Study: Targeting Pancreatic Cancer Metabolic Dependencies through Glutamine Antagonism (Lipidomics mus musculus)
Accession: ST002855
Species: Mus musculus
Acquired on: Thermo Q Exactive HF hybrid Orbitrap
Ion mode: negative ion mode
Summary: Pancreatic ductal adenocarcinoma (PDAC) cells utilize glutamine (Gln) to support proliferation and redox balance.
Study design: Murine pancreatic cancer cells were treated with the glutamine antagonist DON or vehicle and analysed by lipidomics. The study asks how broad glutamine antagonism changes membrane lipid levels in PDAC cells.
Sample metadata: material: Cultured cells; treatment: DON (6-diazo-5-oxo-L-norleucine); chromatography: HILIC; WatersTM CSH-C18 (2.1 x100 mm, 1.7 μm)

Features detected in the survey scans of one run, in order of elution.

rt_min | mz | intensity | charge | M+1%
14.31 | 910.6156 | 5.4e4 | 1 | 45
14.31 | 914.6103 | 5.1e4 | - | -
14.31 | 835.5823 | 2.8e4 | - | -
14.31 | 358.9945 | 1.9e4 | - | -
14.31 | 611.4890 | 1.9e4 | - | -
14.31 | 589.5158 | 1.1e4 | - | -
14.31 | 748.4313 | 1.1e4 | - | -
14.31 | 523.2560 | 1.1e4 | - | -
14.31 | 567.3906 | 7.6e3 | - | -
14.33 | 629.5544 | 3.1e4 | - | -
14.33 | 1135.7193 | 3.0e4 | 1 | 85
14.33 | 940.6265 | 2.5e4 | - | -
14.33 | 868.6070 | 2.2e4 | - | -
14.33 | 992.6179 | 1.5e4 | - | -
14.33 | 685.4358 | 1.2e4 | - | -
14.33 | 509.1469 | 8.4e3 | - | -
14.36 | 1050.6215 | 2.5e4 | - | -
14.36 | 931.5613 | 1.6e4 | - | -
14.38 | 805.0229 | 6.1e4 | - | -
14.38 | 804.2113 | 5.1e4 | - | -
14.38 | 842.5583 | 4.4e4 | - | -
14.38 | 1028.8627 | 4.0e4 | 1 | 70
14.38 | 1036.6059 | 3.6e4 | - | -
14.38 | 1000.8316 | 3.3e4 | 1 | 61
14.38 | 940.5870 | 3.2e4 | - | -
14.38 | 848.5547 | 3.0e4 | - | -
14.38 | 944.5748 | 2.9e4 | - | -
14.38 | 971.5934 | 2.7e4 | - | -
14.38 | 858.5846 | 2.7e4 | - | -
14.38 | 892.5646 | 2.6e4 | - | -
14.38 | 493.3648 | 2.5e4 | - | -
14.38 | 1022.5904 | 2.5e4 | - | -
14.38 | 957.5783 | 2.2e4 | - | -
14.38 | 469.3177 | 1.9e4 | - | -
14.38 | 741.5051 | 1.8e4 | - | -
14.38 | 605.4788 | 1.7e4 | - | -
14.38 | 655.3918 | 1.7e4 | - | -
14.38 | 535.3851 | 1.7e4 | - | -
14.38 | 947.5460 | 1.6e4 | - | -
14.38 | 412.2161 | 1.2e4 | - | -
